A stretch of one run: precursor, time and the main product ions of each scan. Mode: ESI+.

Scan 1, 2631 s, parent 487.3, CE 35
<mz_values>136.9 177.0 180.9 247.2 290.2 427.3 428.2 445.3 453.3 470.2</mz_values>
<intensity_values>21 38 12 12 30 41 9 10 9 100</intensity_values>

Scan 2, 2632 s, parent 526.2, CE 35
<mz_values>235.0 311.0 329.1 381.3 425.5 454.3 468.3 507.1 508.2 526.2</mz_values>
<intensity_values>25 23 100 33 23 49 25 33 53 28</intensity_values>

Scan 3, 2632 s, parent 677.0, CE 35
<mz_values>506.2 515.0 543.1 546.1 579.0 633.4 658.2 659.3 661.0 667.7</mz_values>
<intensity_values>20 28 24 79 18 25 50 100 28 20</intensity_values>

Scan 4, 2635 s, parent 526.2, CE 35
<mz_values>329.2 346.6 363.7 387.1 397.2 426.3 454.3 481.7 507.7 517.7</mz_values>
<intensity_values>39 41 56 25 43 100 69 29 71 59</intensity_values>

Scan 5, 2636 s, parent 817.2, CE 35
<mz_values>369.1 635.8 655.2 690.7 705.5 760.2 771.9 797.1 799.0 800.1</mz_values>
<intensity_values>18 20 53 23 25 100 26 28 31 81</intensity_values>

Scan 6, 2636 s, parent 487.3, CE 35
<mz_values>137.0 177.0 181.0 290.1 325.1 427.2 428.3 445.4 469.2 470.3</mz_values>
<intensity_values>31 36 13 16 8 43 9 12 15 100</intensity_values>

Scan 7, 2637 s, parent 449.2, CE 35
<mz_values>286.9 296.3 352.7 368.0 403.5 405.2 413.3 428.1 431.3 449.3</mz_values>
<intensity_values>53 100 15 19 16 14 13 19 66 23</intensity_values>

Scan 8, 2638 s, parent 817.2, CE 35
<mz_values>661.9 685.4 697.0 721.2 727.6 781.1 787.5 790.9 799.3 806.2</mz_values>
<intensity_values>33 49 34 79 50 31 92 32 100 41</intensity_values>

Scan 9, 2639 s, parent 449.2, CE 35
<mz_values>287.2 296.3 313.3 317.4 345.0 349.5 352.8 412.7 431.3 435.1</mz_values>
<intensity_values>100 59 22 20 20 20 22 20 59 24</intensity_values>

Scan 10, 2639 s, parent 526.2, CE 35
<mz_values>420.1 426.3 444.6 454.3 480.4 483.8 490.0 507.2 508.3 517.1</mz_values>
<intensity_values>34 77 46 72 38 54 54 45 100 35</intensity_values>

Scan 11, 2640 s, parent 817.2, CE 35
<mz_values>310.2 525.2 538.5 593.3 655.1 727.3 770.0 782.0 789.7 799.5</mz_values>
<intensity_values>40 28 30 27 52 64 46 63 100 43</intensity_values>

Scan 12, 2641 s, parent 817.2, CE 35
<mz_values>393.2 633.2 655.6 760.4 761.3 770.0 773.3 778.7 798.8 804.0</mz_values>
<intensity_values>36 25 35 100 50 34 56 35 50 36</intensity_values>

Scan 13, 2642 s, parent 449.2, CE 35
<mz_values>178.9 224.1 273.2 281.6 287.0 296.2 413.3 431.1 431.9 437.8</mz_values>
<intensity_values>14 16 16 25 94 13 23 100 16 20</intensity_values>

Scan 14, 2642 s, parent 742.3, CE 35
<mz_values>206.9 368.5 369.2 562.4 599.0 660.7 667.2 694.9 718.2 726.7</mz_values>
<intensity_values>38 76 100 70 22 38 31 23 19 24</intensity_values>

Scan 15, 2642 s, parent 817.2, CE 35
<mz_values>330.1 655.4 661.9 686.6 760.6 761.4 764.2 767.2 770.1 795.4</mz_values>
<intensity_values>74 52 58 59 95 68 46 47 100 68</intensity_values>

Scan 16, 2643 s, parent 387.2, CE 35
<mz_values>115.0 147.0 165.0 207.1 225.1 277.1 291.1 342.1 351.2 369.2</mz_values>
<intensity_values>15 23 45 61 20 36 16 16 22 100</intensity_values>

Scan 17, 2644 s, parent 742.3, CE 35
<mz_values>207.1 351.0 368.4 369.1 466.4 556.0 561.8 576.2 706.5 723.8</mz_values>
<intensity_values>75 35 76 100 35 29 41 46 65 43</intensity_values>

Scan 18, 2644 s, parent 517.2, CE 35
<mz_values>161.0 193.0 337.0 355.1 383.2 385.2 461.3 485.5 498.3 499.2</mz_values>
<intensity_values>6 97 39 100 3 3 2 3 2 4</intensity_values>

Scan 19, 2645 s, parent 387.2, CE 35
<mz_values>115.0 147.0 165.1 207.1 225.1 259.0 277.0 291.2 351.2 369.2</mz_values>
<intensity_values>18 26 50 72 23 16 39 13 25 100</intensity_values>

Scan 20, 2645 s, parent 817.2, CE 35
<mz_values>605.7 656.2 670.3 693.6 736.5 771.2 774.3 785.2 795.5 805.5</mz_values>
<intensity_values>59 32 24 29 24 52 29 18 100 31</intensity_values>

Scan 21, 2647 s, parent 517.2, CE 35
<mz_values>161.0 193.0 211.1 337.0 355.0 453.2 499.2</mz_values>
<intensity_values>8 98 2 25 100 1 2</intensity_values>

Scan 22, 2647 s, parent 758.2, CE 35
<mz_values>280.9 303.3 372.2 514.3 516.6 579.7 691.4 721.9 726.8 739.3</mz_values>
<intensity_values>46 47 63 48 100 45 49 50 68 73</intensity_values>

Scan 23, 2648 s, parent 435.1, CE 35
<mz_values>162.0 179.0 203.0 221.0 230.8 272.1 289.0 305.9 360.2 417.2</mz_values>
<intensity_values>4 8 11 7 6 7 34 100 10 4</intensity_values>

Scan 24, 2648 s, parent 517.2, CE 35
<mz_values>161.0 162.0 193.0 194.0 337.2 338.1 355.1 356.0 427.9 500.3</mz_values>
<intensity_values>6 5 73 58 12 25 42 100 3 4</intensity_values>

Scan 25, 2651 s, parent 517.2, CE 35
<mz_values>160.9 193.0 211.1 337.0 355.0</mz_values>
<intensity_values>7 89 2 23 100</intensity_values>

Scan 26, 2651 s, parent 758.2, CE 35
<mz_values>337.0 354.9 516.9 631.2 633.2 656.9 678.2 681.7 701.1 713.3</mz_values>
<intensity_values>10 23 100 8 8 15 8 7 13 7</intensity_values>

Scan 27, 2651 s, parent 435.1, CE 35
<mz_values>161.9 179.0 203.0 221.0 230.9 272.1 289.0 306.0 308.1 360.1</mz_values>
<intensity_values>3 8 8 7 4 6 35 100 3 13</intensity_values>

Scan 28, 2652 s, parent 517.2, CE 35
<mz_values>161.0 162.0 193.0 194.0 211.0 337.1 338.1 355.0 356.0 500.0</mz_values>
<intensity_values>5 5 77 58 3 12 17 38 100 2</intensity_values>

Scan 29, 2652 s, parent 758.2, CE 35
<mz_values>277.3 355.9 514.2 517.0 518.3 645.3 719.2 740.4 741.4 750.0</mz_values>
<intensity_values>46 44 33 59 100 38 22 27 68 70</intensity_values>

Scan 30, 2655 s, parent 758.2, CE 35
<mz_values>321.2 355.0 399.7 517.0 702.0 709.7 725.1 735.3 739.8 749.1</mz_values>
<intensity_values>14 24 8 100 10 12 9 9 11 9</intensity_values>

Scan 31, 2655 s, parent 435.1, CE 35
<mz_values>178.9 203.1 220.9 230.8 272.1 289.1 306.0 308.2 360.1 417.1</mz_values>
<intensity_values>9 9 7 5 5 33 100 3 12 3</intensity_values>

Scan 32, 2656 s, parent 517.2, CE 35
<mz_values>161.0 161.9 193.0 194.0 337.0 338.1 355.1 356.0 472.9 500.2</mz_values>
<intensity_values>7 4 78 63 11 23 49 100 4 3</intensity_values>

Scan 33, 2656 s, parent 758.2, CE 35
<mz_values>281.2 282.2 410.4 517.1 518.1 627.9 643.9 740.5 741.4 742.3</mz_values>
<intensity_values>25 38 22 53 100 21 24 65 29 25</intensity_values>

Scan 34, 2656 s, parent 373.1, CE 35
<mz_values>137.0 207.1 248.9 331.5 337.0 342.5 343.1 354.6 355.2 356.2</mz_values>
<intensity_values>18 16 6 3 8 4 25 18 100 3</intensity_values>

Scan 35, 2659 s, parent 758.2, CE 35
<mz_values>355.2 416.1 448.8 503.1 516.9 518.0 651.2 701.0 732.2 741.3</mz_values>
<intensity_values>35 43 36 33 52 71 47 32 33 100</intensity_values>

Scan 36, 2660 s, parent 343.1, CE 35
<mz_values>293.1 297.1 299.2 307.1 325.1</mz_values>
<intensity_values>2 3 2 5 100</intensity_values>

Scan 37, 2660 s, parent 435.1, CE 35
<mz_values>179.0 203.0 272.2 289.0 290.0 306.0 307.0 361.2 391.0 418.2</mz_values>
<intensity_values>9 7 7 28 32 100 90 9 11 6</intensity_values>

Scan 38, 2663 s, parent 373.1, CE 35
<mz_values>136.9 207.0 231.1 309.2 325.2 337.0 343.1 353.9 355.2 364.3</mz_values>
<intensity_values>13 15 3 3 3 7 18 5 100 7</intensity_values>

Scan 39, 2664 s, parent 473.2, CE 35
<mz_values>207.1 225.2 245.0 263.1 358.2 360.1 429.3 437.2 455.1 456.3</mz_values>
<intensity_values>59 100 19 49 58 24 31 16 77 18</intensity_values>

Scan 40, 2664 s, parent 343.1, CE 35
<mz_values>219.1 297.1 299.2 307.2 325.1</mz_values>
<intensity_values>1 3 2 5 100</intensity_values>

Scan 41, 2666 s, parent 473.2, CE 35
<mz_values>189.1 207.0 224.9 263.1 297.1 358.2 429.2 437.5 441.4 455.1</mz_values>
<intensity_values>29 35 92 35 93 31 76 27 23 100</intensity_values>

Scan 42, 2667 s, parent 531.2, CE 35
<mz_values>175.0 207.0 225.0 291.1 351.0 369.0 382.1 400.3 457.7 512.9</mz_values>
<intensity_values>10 78 5 2 29 100 3 3 2 3</intensity_values>

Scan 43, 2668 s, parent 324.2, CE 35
<mz_values>161.9 204.1 212.1 268.1 306.1</mz_values>
<intensity_values>1 1 3 100 4</intensity_values>

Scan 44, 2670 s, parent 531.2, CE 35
<mz_values>175.0 207.0 291.0 332.9 351.0 369.0 381.4 396.9 399.1 512.3</mz_values>
<intensity_values>9 72 4 2 32 100 4 2 2 2</intensity_values>

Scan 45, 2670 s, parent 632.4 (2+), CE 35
<mz_values>284.0 340.3 490.8 512.3 623.5 712.4 752.6 867.4 924.4 980.5</mz_values>
<intensity_values>49 46 39 47 64 67 41 82 66 100</intensity_values>

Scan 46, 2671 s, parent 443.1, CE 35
<mz_values>176.0 177.9 193.0 202.9 250.9 324.2 336.2 368.1 395.1 425.2</mz_values>
<intensity_values>8 31 17 16 100 12 7 4 27 25</intensity_values>

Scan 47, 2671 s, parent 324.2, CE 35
<mz_values>204.0 212.1 268.1 306.1</mz_values>
<intensity_values>1 4 100 3</intensity_values>

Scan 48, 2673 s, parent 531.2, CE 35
<mz_values>174.9 207.0 290.9 333.2 351.1 369.1 381.3 397.2 512.3 513.3</mz_values>
<intensity_values>8 69 2 2 36 100 2 3 2 3</intensity_values>

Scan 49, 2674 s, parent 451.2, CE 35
<mz_values>335.3 343.3 382.0 385.0 406.5 432.4 433.2 434.2 436.0 441.6</mz_values>
<intensity_values>33 25 33 22 26 29 100 39 33 56</intensity_values>

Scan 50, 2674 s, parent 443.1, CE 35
<mz_values>176.0 177.9 193.0 203.0 250.9 324.1 336.1 368.0 395.1 425.2</mz_values>
<intensity_values>6 29 12 11 100 12 6 7 27 21</intensity_values>

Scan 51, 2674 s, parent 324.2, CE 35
<mz_values>204.1 212.1 268.1 306.1</mz_values>
<intensity_values>1 4 100 2</intensity_values>

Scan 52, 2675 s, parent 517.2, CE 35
<mz_values>161.0 192.9 336.6 337.2 355.0 369.9 479.7 499.0 499.9 501.6</mz_values>
<intensity_values>4 74 3 30 100 3 3 11 2 3</intensity_values>

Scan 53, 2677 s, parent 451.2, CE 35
<mz_values>198.9 289.0 304.6 305.3 335.2 353.8 388.2 433.3 434.2 445.2</mz_values>
<intensity_values>22 19 27 23 43 17 20 100 94 27</intensity_values>

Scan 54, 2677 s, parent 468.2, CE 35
<mz_values>287.0 288.0 309.0 320.9 419.6 432.6 433.2 450.4 451.2 459.3</mz_values>
<intensity_values>19 12 11 16 13 16 67 100 23 17</intensity_values>

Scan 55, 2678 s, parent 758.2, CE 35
<mz_values>303.0 367.3 456.0 626.0 719.2 726.1 727.7 739.0 740.5 741.2</mz_values>
<intensity_values>82 41 64 79 53 100 47 49 92 49</intensity_values>

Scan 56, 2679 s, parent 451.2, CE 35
<mz_values>221.2 317.9 335.3 420.6 433.4 434.2 440.5 441.7 442.7 444.5</mz_values>
<intensity_values>27 25 52 27 81 100 26 53 55 25</intensity_values>

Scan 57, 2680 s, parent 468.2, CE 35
<mz_values>275.0 326.3 380.0 407.6 419.6 433.2 449.6 450.7 458.1 459.2</mz_values>
<intensity_values>16 14 8 13 9 100 18 82 9 18</intensity_values>

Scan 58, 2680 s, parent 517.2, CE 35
<mz_values>160.9 193.0 277.0 337.0 355.1 385.2 430.2 465.8 479.6 499.2</mz_values>
<intensity_values>6 100 3 30 96 11 8 4 27 9</intensity_values>

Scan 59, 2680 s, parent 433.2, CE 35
<mz_values>165.0 182.9 215.1 239.1 257.1 281.1 302.1 379.1 397.1 415.4</mz_values>
<intensity_values>31 25 16 40 100 16 16 18 59 30</intensity_values>

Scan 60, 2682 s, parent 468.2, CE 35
<mz_values>182.8 304.9 348.0 402.4 404.4 428.2 433.0 438.0 450.0 450.9</mz_values>
<intensity_values>19 14 19 13 20 13 97 17 58 100</intensity_values>

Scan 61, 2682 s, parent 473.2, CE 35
<mz_values>226.3 297.2 298.2 299.1 316.3 412.2 430.5 456.1 465.3 466.3</mz_values>
<intensity_values>22 17 49 18 19 71 22 100 28 34</intensity_values>

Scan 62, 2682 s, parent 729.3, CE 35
<mz_values>367.1 376.7 610.9 611.7 636.5 641.0 654.4 657.3 696.8 713.2</mz_values>
<intensity_values>25 26 30 35 40 40 59 26 28 100</intensity_values>

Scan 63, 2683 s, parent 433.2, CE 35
<mz_values>165.0 183.0 215.0 239.1 257.2 299.0 302.1 369.2 397.2 415.1</mz_values>
<intensity_values>20 31 20 32 100 16 31 20 47 40</intensity_values>

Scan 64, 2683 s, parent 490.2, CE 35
<mz_values>207.1 282.3 283.1 310.6 328.1 355.3 418.2 472.3 473.1 481.1</mz_values>
<intensity_values>25 19 27 32 18 26 16 100 43 34</intensity_values>

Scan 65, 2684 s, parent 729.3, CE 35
<mz_values>445.2 481.1 517.2 586.9 595.5 654.2 697.6 709.3 710.6 711.4</mz_values>
<intensity_values>47 29 33 26 27 39 57 47 68 100</intensity_values>

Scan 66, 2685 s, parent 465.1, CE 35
<mz_values>303.1 345.2 347.2 383.5 384.3 400.9 437.1 447.0 452.8 456.0</mz_values>
<intensity_values>100 2 3 6 6 3 2 10 2 3</intensity_values>

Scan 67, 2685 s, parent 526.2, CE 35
<mz_values>313.1 317.2 330.9 364.2 406.3 490.3 501.1 509.3 516.7 517.7</mz_values>
<intensity_values>75 20 21 100 19 24 20 37 33 21</intensity_values>

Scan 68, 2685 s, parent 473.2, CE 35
<mz_values>207.0 208.1 297.2 298.1 340.4 412.3 438.2 443.3 456.1 465.0</mz_values>
<intensity_values>38 36 35 100 21 31 42 17 77 40</intensity_values>

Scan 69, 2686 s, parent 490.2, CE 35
<mz_values>207.1 298.9 341.8 355.1 355.9 385.0 397.4 472.1 473.2 481.7</mz_values>
<intensity_values>19 16 13 13 13 15 20 100 57 23</intensity_values>

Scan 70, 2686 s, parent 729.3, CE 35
<mz_values>207.0 239.6 338.0 396.0 474.9 638.3 665.2 701.4 706.3 710.5</mz_values>
<intensity_values>30 39 29 33 100 31 34 39 68 93</intensity_values>

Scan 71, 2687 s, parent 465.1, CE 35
<mz_values>206.9 219.2 303.1 349.2 383.5 398.9 426.0 447.0 447.8 456.2</mz_values>
<intensity_values>2 2 100 2 2 3 2 4 2 2</intensity_values>

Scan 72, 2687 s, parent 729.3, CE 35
<mz_values>293.9 418.3 441.0 559.8 664.5 673.3 687.4 700.1 708.7 711.3</mz_values>
<intensity_values>29 29 27 32 43 78 59 100 44 38</intensity_values>

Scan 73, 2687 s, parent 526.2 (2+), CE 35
<mz_values>282.8 313.3 364.2 406.1 446.9 490.4 491.2 508.2 623.6 763.2</mz_values>
<intensity_values>9 18 100 5 6 8 6 13 6 5</intensity_values>

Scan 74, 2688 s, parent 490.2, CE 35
<mz_values>197.1 207.2 283.9 302.1 309.3 436.5 454.4 472.1 473.2 481.6</mz_values>
<intensity_values>14 21 15 14 14 16 19 100 84 11</intensity_values>

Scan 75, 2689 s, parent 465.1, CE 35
<mz_values>303.0 345.2 384.2 446.8 447.5</mz_values>
<intensity_values>100 1 2 5 2</intensity_values>

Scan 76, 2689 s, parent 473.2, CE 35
<mz_values>207.0 208.2 298.2 358.0 393.0 394.1 412.3 455.5 456.3 457.6</mz_values>
<intensity_values>44 26 100 23 22 29 25 28 50 58</intensity_values>

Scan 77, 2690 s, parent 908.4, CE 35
<mz_values>538.4 570.4 747.1 761.2 777.2 789.4 822.5 842.6 889.9 891.2</mz_values>
<intensity_values>27 25 26 22 19 100 35 31 17 20</intensity_values>

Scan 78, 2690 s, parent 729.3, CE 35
<mz_values>298.9 392.1 441.1 560.2 599.4 670.4 676.4 686.6 697.0 712.5</mz_values>
<intensity_values>20 14 15 14 14 15 19 26 26 100</intensity_values>

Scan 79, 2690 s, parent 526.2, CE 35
<mz_values>313.2 350.0 364.1 406.3 430.0 465.4 508.2 509.1 516.9 525.9</mz_values>
<intensity_values>3 2 100 5 3 5 12 2 5 2</intensity_values>

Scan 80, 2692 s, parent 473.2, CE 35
<mz_values>207.0 297.2 339.2 393.2 419.1 428.8 429.5 436.9 453.4 455.0</mz_values>
<intensity_values>29 100 10 13 10 9 10 26 11 64</intensity_values>

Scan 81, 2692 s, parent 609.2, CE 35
<mz_values>219.0 273.2 399.3 457.5 522.9 546.0 563.2 581.6 588.6 591.1</mz_values>
<intensity_values>15 14 24 15 19 15 13 11 18 100</intensity_values>

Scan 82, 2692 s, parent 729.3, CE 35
<mz_values>313.3 361.2 403.3 442.2 582.7 620.8 671.3 672.2 694.1 712.3</mz_values>
<intensity_values>86 61 70 53 100 66 62 53 97 75</intensity_values>

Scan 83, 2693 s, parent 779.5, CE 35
<mz_values>302.1 310.2 399.2 399.9 478.2 555.0 609.3 690.4 731.1 762.2</mz_values>
<intensity_values>4 2 100 1 5 6 41 27 1 1</intensity_values>

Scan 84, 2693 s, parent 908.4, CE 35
<mz_values>270.0 531.1 553.4 616.0 621.2 704.9 792.7 821.7 880.0 890.5</mz_values>
<intensity_values>54 47 56 64 100 93 59 73 77 98</intensity_values>

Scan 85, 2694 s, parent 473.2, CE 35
<mz_values>188.9 207.0 297.1 368.7 411.0 417.2 429.3 437.4 455.2 461.6</mz_values>
<intensity_values>22 46 100 19 16 34 25 42 87 21</intensity_values>

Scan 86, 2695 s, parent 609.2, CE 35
<mz_values>219.3 267.2 399.4 423.2 544.3 560.9 573.0 579.9 590.7 591.4</mz_values>
<intensity_values>60 17 17 17 18 21 18 21 36 100</intensity_values>

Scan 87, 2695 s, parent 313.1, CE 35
<mz_values>163.0 177.0 189.0 223.1 225.0 253.2 266.9 271.0 285.2 295.1</mz_values>
<intensity_values>9 6 2 4 43 2 100 2 5 9</intensity_values>

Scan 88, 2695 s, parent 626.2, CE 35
<mz_values>218.9 467.0 511.2 517.7 536.1 552.2 581.7 590.9 607.6 608.8</mz_values>
<intensity_values>53 18 18 19 21 21 27 47 24 100</intensity_values>

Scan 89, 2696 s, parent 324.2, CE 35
<mz_values>212.0 268.1 309.2</mz_values>
<intensity_values>4 100 2</intensity_values>

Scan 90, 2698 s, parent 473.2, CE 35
<mz_values>206.9 245.2 297.2 339.1 341.3 425.3 428.4 436.8 455.2 466.7</mz_values>
<intensity_values>40 25 51 34 29 28 26 34 100 22</intensity_values>

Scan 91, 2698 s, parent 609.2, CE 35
<mz_values>218.7 219.4 265.0 399.3 519.3 555.6 565.2 573.1 591.0 596.9</mz_values>
<intensity_values>20 14 15 12 12 13 20 41 100 14</intensity_values>

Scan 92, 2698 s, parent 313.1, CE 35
<mz_values>162.9 177.0 223.0 225.0 253.1 266.9 285.1 295.2 303.9</mz_values>
<intensity_values>4 2 5 39 1 100 2 4 1</intensity_values>

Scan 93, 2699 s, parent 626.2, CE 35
<mz_values>219.1 467.4 483.4 552.0 582.1 590.8 596.1 608.2 609.0 615.3</mz_values>
<intensity_values>60 17 17 92 67 24 50 100 54 16</intensity_values>

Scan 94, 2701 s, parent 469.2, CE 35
<mz_values>209.0 209.9 317.1 318.1 323.1 335.0 340.1 424.2 451.2 452.1</mz_values>
<intensity_values>9 6 17 8 15 100 12 12 29 21</intensity_values>

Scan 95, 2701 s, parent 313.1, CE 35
<mz_values>163.1 177.0 223.0 225.0 267.0 271.1 285.2 294.4 295.1</mz_values>
<intensity_values>2 2 4 40 100 1 1 1 4</intensity_values>

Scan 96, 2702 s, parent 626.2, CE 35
<mz_values>219.1 467.2 511.1 522.4 536.4 552.1 582.2 590.8 595.9 608.3</mz_values>
<intensity_values>34 31 41 13 14 33 50 38 37 100</intensity_values>

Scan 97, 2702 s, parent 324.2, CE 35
<mz_values>212.0 268.1 306.1 309.2</mz_values>
<intensity_values>4 100 1 1</intensity_values>

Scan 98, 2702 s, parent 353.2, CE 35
<mz_values>129.9 163.1 206.1 206.9 209.0 224.0 317.1 318.0 335.1 336.0</mz_values>
<intensity_values>3 4 4 10 5 3 14 9 100 39</intensity_values>

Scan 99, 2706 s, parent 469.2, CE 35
<mz_values>209.0 289.4 317.1 318.1 323.1 335.0 340.2 424.2 451.1 452.1</mz_values>
<intensity_values>9 4 19 9 17 100 12 13 19 22</intensity_values>

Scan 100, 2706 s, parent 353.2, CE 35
<mz_values>189.0 207.1 209.0 210.0 224.0 308.0 317.1 318.1 335.1 336.1</mz_values>
<intensity_values>4 7 5 3 4 3 14 11 100 47</intensity_values>

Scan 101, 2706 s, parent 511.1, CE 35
<mz_values>228.9 327.0 330.3 349.3 447.4 450.3 466.6 475.0 492.2 494.5</mz_values>
<intensity_values>68 46 42 60 41 46 56 62 100 40</intensity_values>

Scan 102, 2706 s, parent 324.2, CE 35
<mz_values>212.1 268.1 278.9 306.0</mz_values>
<intensity_values>3 100 1 1</intensity_values>

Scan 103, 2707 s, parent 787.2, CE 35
<mz_values>339.1 381.1 485.3 572.5 660.2 689.1 738.3 759.5 767.8 769.2</mz_values>
<intensity_values>24 34 46 28 30 39 69 45 100 35</intensity_values>

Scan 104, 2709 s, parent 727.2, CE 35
<mz_values>230.9 335.0 339.3 355.1 367.2 385.0 517.0 529.1 547.0 709.1</mz_values>
<intensity_values>11 16 12 27 26 38 100 27 86 28</intensity_values>

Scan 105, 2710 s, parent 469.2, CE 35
<mz_values>224.2 289.2 317.1 318.1 323.1 335.1 340.2 424.1 451.1 452.1</mz_values>
<intensity_values>5 6 26 8 21 100 14 15 18 20</intensity_values>

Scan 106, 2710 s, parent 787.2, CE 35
<mz_values>367.3 656.3 685.4 686.2 718.1 723.0 743.3 759.4 768.3 769.4</mz_values>
<intensity_values>65 73 89 62 59 94 79 92 100 91</intensity_values>

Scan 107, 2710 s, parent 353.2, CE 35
<mz_values>189.0 207.0 209.1 224.1 289.2 307.1 317.2 318.0 335.1 336.1</mz_values>
<intensity_values>3 7 4 3 4 4 13 10 100 60</intensity_values>

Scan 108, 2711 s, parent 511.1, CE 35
<mz_values>286.2 305.3 348.9 357.1 429.7 452.5 467.2 480.3 483.3 492.8</mz_values>
<intensity_values>16 14 49 24 20 17 100 23 12 43</intensity_values>

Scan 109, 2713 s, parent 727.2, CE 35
<mz_values>355.1 367.2 385.1 517.0 529.1 547.0 565.1 678.9 708.6 709.2</mz_values>
<intensity_values>39 35 53 82 15 100 20 15 15 32</intensity_values>

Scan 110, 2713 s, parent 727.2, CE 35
<mz_values>340.9 369.2 519.0 549.0 636.4 639.0 654.6 697.2 699.2 709.1</mz_values>
<intensity_values>49 51 82 100 54 64 49 68 51 95</intensity_values>

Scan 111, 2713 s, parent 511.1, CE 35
<mz_values>229.1 467.3 479.2 489.0 491.6 492.2 493.0 498.6 500.0 502.2</mz_values>
<intensity_values>17 100 36 18 20 25 55 41 28 62</intensity_values>

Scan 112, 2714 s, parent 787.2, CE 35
<mz_values>418.3 567.4 578.2 589.3 646.5 655.2 726.6 731.4 739.4 764.8</mz_values>
<intensity_values>21 54 26 30 18 37 100 27 21 43</intensity_values>

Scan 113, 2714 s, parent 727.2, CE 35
<mz_values>384.9 386.0 517.3 518.3 539.4 547.3 548.2 565.9 710.1 718.8</mz_values>
<intensity_values>32 30 49 95 55 100 51 36 62 49</intensity_values>

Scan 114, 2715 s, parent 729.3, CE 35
<mz_values>518.2 518.8 547.8 559.3 609.3 614.9 693.3 696.3 697.2 710.9</mz_values>
<intensity_values>37 39 47 45 100 49 48 38 53 85</intensity_values>

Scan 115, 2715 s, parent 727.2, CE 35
<mz_values>213.0 335.2 355.2 367.1 385.1 517.1 529.1 547.1 565.3 709.1</mz_values>
<intensity_values>11 12 29 45 32 89 14 100 12 31</intensity_values>

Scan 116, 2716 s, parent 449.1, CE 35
<mz_values>269.1 287.1 316.1 334.4 395.2 403.3 404.2 407.5 431.0 433.4</mz_values>
<intensity_values>9 27 14 11 8 10 15 10 100 10</intensity_values>

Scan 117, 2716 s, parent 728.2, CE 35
<mz_values>331.1 355.2 385.4 518.1 529.2 547.1 548.1 646.8 652.3 672.3</mz_values>
<intensity_values>34 26 26 100 23 33 34 23 64 22</intensity_values>

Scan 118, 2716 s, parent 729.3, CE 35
<mz_values>485.2 513.2 668.0 673.8 682.2 697.9 707.6 711.3 712.1 716.3</mz_values>
<intensity_values>27 22 20 23 22 54 100 37 64 23</intensity_values>

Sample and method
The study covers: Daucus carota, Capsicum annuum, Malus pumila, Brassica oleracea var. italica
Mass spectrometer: LTQ-FT (Thermo Fisher Scientific)
Sample: organism: Brassica rapa var. pekinensis; tissue: shoot; isolate: KDRI2022_SE62_KP005
Data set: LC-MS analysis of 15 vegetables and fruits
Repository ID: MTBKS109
